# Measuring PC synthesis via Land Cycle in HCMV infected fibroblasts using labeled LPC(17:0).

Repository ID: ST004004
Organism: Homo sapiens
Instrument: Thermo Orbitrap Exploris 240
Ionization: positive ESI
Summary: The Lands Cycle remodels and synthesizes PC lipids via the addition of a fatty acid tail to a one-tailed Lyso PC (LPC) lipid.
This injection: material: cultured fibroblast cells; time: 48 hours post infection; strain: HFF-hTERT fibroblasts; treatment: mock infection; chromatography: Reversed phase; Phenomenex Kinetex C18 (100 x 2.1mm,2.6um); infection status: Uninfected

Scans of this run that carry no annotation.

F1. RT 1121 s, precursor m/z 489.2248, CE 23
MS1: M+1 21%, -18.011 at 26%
m/z | 相対強度
---: | ---:
76.091 | 1
114.959 | 1
189.159 | 1
315.910 | 1
377.187 | 1
400.984 | 1
402.451 | 1
418.995 | 1
433.251 | 1
489.224 | 100

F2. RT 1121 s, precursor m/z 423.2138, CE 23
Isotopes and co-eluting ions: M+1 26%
m/z | 相対強度
---: | ---:
64.062 | 1
89.060 | 2
133.086 | 1
145.070 | 1
193.185 | 1
273.106 | 1
423.214 | 100

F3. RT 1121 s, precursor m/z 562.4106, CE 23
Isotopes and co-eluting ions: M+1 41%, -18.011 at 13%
m/z | 相対強度
---: | ---:
73.003 | 70
78.928 | 83
87.095 | 82
111.869 | 80
117.877 | 87
161.002 | 100
172.184 | 74
229.901 | 84
303.322 | 69
383.218 | 74
424.433 | 82
475.000 | 96

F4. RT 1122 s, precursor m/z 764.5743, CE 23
m/z | 相対強度
---: | ---:
102.128 | 100
467.371 | 5
607.391 | 13
663.454 | 25

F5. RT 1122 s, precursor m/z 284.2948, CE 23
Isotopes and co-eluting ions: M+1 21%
m/z | 相対強度
---: | ---:
284.294 | 100

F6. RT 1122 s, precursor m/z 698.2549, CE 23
m/z | 相対強度
---: | ---:
102.128 | 100
221.085 | 27
225.043 | 12
239.095 | 29
295.103 | 33
369.122 | 36
397.331 | 12
425.362 | 11
481.425 | 10
509.459 | 24
537.488 | 19
574.720 | 11

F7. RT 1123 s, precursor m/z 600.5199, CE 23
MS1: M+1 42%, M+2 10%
m/z | 相対強度
---: | ---:
73.983 | 59
133.086 | 100
174.805 | 66
228.264 | 58
258.927 | 65
309.230 | 61
359.114 | 66

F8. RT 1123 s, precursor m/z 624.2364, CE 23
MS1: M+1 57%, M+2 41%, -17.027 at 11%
m/z | 相対強度
---: | ---:
76.958 | 75
106.870 | 59
111.027 | 72
116.888 | 80
121.026 | 73
146.958 | 66
221.084 | 96
245.772 | 69
295.104 | 87
321.921 | 100
369.122 | 88
456.370 | 79
469.934 | 75
577.041 | 84

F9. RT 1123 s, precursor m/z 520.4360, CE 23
m/z | 相対強度
---: | ---:
56.036 | 89
126.003 | 100
146.086 | 95
289.154 | 84
501.807 | 96

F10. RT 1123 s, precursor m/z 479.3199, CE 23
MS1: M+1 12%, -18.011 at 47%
m/z | 相対強度
---: | ---:
104.852 | 91
146.077 | 84
321.023 | 100
354.054 | 92

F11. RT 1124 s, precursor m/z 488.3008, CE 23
m/z | 相対強度
---: | ---:
60.886 | 80
72.951 | 93
73.005 | 90
262.835 | 94
374.685 | 90
418.998 | 100

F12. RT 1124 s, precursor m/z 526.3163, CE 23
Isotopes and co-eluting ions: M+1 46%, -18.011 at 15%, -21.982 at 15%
m/z | 相対強度
---: | ---:
89.060 | 11
90.983 | 10
107.967 | 11
136.927 | 9
158.982 | 9
212.773 | 8
221.879 | 7
312.908 | 8
327.202 | 27
343.277 | 7
436.664 | 8
441.224 | 100

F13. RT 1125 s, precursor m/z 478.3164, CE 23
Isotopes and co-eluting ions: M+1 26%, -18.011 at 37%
m/z | 相対強度
---: | ---:
71.096 | 96
160.844 | 90
207.119 | 87
398.365 | 92
423.444 | 81
464.291 | 100

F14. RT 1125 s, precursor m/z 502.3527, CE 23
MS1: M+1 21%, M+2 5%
m/z | 相対強度
---: | ---:
73.047 | 36
156.205 | 39
213.923 | 34
242.095 | 33
281.052 | 38
299.062 | 100
369.867 | 33
415.038 | 82
496.273 | 33

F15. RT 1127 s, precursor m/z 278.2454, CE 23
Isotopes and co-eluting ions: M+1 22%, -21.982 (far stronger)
m/z | 相対強度
---: | ---:
76.951 | 9
79.094 | 10
126.920 | 10
130.162 | 10
132.903 | 11
149.023 | 32
278.246 | 100

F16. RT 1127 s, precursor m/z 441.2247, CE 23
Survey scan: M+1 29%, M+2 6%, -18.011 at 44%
m/z | 相対強度
---: | ---:
441.191 | 5
441.224 | 100
441.297 | 5

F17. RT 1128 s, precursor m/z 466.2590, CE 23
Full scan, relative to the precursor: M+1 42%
m/z | 相対強度
---: | ---:
72.890 | 35
107.967 | 100
108.149 | 31
299.062 | 34
381.167 | 72
433.460 | 32

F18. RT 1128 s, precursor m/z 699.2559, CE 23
m/z | 相対強度
---: | ---:
74.012 | 9
102.128 | 100
175.141 | 10
221.084 | 18
295.103 | 12
369.121 | 16
370.125 | 14
453.392 | 10
509.456 | 22
516.454 | 11
537.488 | 21

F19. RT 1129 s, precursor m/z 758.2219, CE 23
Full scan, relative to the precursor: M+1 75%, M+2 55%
m/z | 相対強度
---: | ---:
149.045 | 12
167.055 | 14
221.084 | 17
225.043 | 11
239.095 | 23
281.051 | 39
295.104 | 8
299.062 | 100
341.018 | 12
355.070 | 54
359.029 | 43
415.036 | 42
429.089 | 70
503.107 | 63
758.224 | 8

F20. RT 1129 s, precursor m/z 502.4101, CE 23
m/z | 相対強度
---: | ---:
167.055 | 33
213.805 | 27
281.052 | 46
299.062 | 100
327.966 | 29
363.790 | 28
415.037 | 70

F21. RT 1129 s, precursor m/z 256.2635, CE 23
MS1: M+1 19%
m/z | 相対強度
---: | ---:
256.186 | 1
256.263 | 100

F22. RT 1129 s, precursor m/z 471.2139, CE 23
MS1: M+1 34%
m/z | 相対強度
---: | ---:
214.805 | 2
234.970 | 2
361.031 | 2
471.214 | 100

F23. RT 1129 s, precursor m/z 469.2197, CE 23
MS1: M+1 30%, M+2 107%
m/z | 相対強度
---: | ---:
59.025 | 2
60.930 | 2
274.304 | 2
319.111 | 2
439.183 | 2
469.219 | 100

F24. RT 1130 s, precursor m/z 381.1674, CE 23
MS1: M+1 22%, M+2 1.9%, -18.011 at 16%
m/z | 相対強度
---: | ---:
269.335 | 1
381.167 | 100

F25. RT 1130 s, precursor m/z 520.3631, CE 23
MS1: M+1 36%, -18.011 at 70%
m/z | 相対強度
---: | ---:
115.855 | 75
120.068 | 84
125.998 | 72
135.870 | 72
223.776 | 71
267.872 | 83
288.953 | 79
464.993 | 83
481.477 | 100
487.015 | 81

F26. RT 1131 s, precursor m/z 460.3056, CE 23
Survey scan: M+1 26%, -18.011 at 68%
m/z | 相対強度
---: | ---:
128.164 | 71
357.370 | 73
429.842 | 77
455.454 | 85
460.305 | 100

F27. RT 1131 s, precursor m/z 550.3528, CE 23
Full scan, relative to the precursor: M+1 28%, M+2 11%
m/z | 相対強度
---: | ---:
190.128 | 75
357.726 | 100
433.439 | 87

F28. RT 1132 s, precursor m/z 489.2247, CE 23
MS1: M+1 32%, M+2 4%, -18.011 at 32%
m/z | 相対強度
---: | ---:
377.187 | 1
433.250 | 1
489.224 | 100

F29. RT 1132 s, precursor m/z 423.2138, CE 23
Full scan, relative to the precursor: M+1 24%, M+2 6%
m/z | 相対強度
---: | ---:
71.086 | 1
74.936 | 1
89.059 | 2
92.990 | 1
133.086 | 1
160.071 | 1
259.856 | 1
423.214 | 100

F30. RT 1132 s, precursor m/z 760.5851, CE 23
m/z | 相対強度
---: | ---:
149.045 | 22
167.056 | 13
184.073 | 21
221.084 | 20
239.095 | 18
281.052 | 33
283.049 | 15
299.062 | 100
300.061 | 61
301.059 | 60
341.017 | 13
355.069 | 44
356.069 | 16
357.070 | 31
359.029 | 43
360.028 | 31
361.028 | 19
415.037 | 25
416.038 | 32
417.036 | 36
429.088 | 46
430.089 | 29
431.086 | 59
503.108 | 21
504.109 | 37
505.105 | 67
506.106 | 17
675.559 | 12

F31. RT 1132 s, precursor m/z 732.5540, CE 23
m/z | 相対強度
---: | ---:
101.957 | 90
122.961 | 100
667.267 | 98
694.324 | 96

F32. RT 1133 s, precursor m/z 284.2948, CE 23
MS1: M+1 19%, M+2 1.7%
m/z | 相対強度
---: | ---:
284.295 | 100

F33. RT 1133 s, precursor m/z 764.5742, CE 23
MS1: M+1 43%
m/z | 相対強度
---: | ---:
102.128 | 100
131.973 | 4
185.794 | 4
421.501 | 4
453.404 | 4
457.231 | 5
482.522 | 4
588.383 | 5
607.392 | 13
663.452 | 26
665.200 | 5

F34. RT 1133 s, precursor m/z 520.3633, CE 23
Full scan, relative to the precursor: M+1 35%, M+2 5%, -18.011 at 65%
m/z | 相対強度
---: | ---:
72.974 | 93
112.103 | 100
158.905 | 95
161.042 | 97
207.235 | 88
370.997 | 92

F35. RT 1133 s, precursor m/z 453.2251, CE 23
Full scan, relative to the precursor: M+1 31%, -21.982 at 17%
m/z | 相対強度
---: | ---:
81.070 | 7
85.101 | 2
89.059 | 2
133.086 | 3
147.828 | 2
155.143 | 3
183.175 | 4
254.827 | 2
453.225 | 100

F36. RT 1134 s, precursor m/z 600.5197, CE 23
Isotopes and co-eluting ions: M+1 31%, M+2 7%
m/z | 相対強度
---: | ---:
78.087 | 84
89.060 | 90
110.097 | 84
188.160 | 94
441.652 | 90
460.043 | 100
594.115 | 82

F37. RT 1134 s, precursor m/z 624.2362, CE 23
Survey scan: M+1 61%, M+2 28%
m/z | 相対強度
---: | ---:
67.996 | 60
239.094 | 78
295.103 | 100
343.895 | 75
404.186 | 69
475.089 | 64
522.893 | 60
525.487 | 59

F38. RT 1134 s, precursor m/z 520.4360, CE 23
m/z | 相対強度
---: | ---:
62.948 | 87
79.982 | 92
168.032 | 86
414.099 | 100
511.858 | 86

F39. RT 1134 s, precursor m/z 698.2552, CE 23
m/z | 相対強度
---: | ---:
102.128 | 100
221.085 | 31
227.021 | 13
239.094 | 33
295.104 | 48
369.123 | 44
397.332 | 15
425.362 | 20
509.458 | 33
537.485 | 25

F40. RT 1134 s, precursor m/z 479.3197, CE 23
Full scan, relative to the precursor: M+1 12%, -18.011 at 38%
m/z | 相対強度
---: | ---:
51.370 | 88
59.829 | 84
85.838 | 91
89.386 | 100
119.920 | 80
145.733 | 80
305.582 | 81

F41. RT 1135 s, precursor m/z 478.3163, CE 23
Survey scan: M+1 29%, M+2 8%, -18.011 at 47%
m/z | 相対強度
---: | ---:
88.893 | 89
169.957 | 100
291.782 | 90
309.991 | 97

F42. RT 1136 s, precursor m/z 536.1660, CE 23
m/z | 相対強度
---: | ---:
122.926 | 16
124.029 | 17
176.140 | 16
281.051 | 23
295.055 | 18
295.683 | 17
299.061 | 100
400.181 | 26
415.037 | 44
503.106 | 21

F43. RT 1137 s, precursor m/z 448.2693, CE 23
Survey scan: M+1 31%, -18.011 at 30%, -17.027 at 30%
m/z | 相対強度
---: | ---:
66.881 | 90
76.335 | 83
77.129 | 93
80.524 | 100
105.219 | 86
211.608 | 95
265.627 | 82

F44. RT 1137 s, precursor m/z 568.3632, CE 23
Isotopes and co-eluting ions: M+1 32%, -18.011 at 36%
m/z | 相対強度
---: | ---:
66.026 | 21
243.155 | 26
336.974 | 23
483.272 | 100

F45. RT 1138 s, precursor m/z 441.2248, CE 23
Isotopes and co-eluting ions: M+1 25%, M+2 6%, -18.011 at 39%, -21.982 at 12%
m/z | 相対強度
---: | ---:
441.191 | 5
441.224 | 100
441.298 | 6

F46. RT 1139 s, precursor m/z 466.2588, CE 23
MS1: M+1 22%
m/z | 相対強度
---: | ---:
107.967 | 69
191.883 | 32
226.124 | 28
381.168 | 100
414.264 | 26
431.473 | 36

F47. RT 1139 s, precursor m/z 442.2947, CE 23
m/z | 相対強度
---: | ---:
66.072 | 16
99.957 | 17
160.070 | 15
304.821 | 17
442.300 | 100

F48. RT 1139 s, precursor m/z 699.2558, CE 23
m/z | 相対強度
---: | ---:
102.128 | 100
177.959 | 10
221.084 | 13
239.095 | 13
267.919 | 11
369.121 | 14
370.124 | 11
397.332 | 11
453.397 | 11
509.457 | 31
510.459 | 18
537.486 | 19

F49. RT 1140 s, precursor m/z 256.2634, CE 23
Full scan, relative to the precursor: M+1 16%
m/z | 相対強度
---: | ---:
256.186 | 1
256.263 | 100

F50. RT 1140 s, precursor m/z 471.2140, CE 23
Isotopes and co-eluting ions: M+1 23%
m/z | 相対強度
---: | ---:
51.073 | 2
52.037 | 2
83.968 | 2
109.001 | 2
204.978 | 2
215.863 | 2
328.848 | 2
405.321 | 2
471.214 | 100

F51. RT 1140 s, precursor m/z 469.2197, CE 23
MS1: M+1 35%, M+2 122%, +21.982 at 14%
m/z | 相対強度
---: | ---:
50.923 | 2
145.992 | 2
245.983 | 2
380.102 | 2
464.252 | 2
469.219 | 100
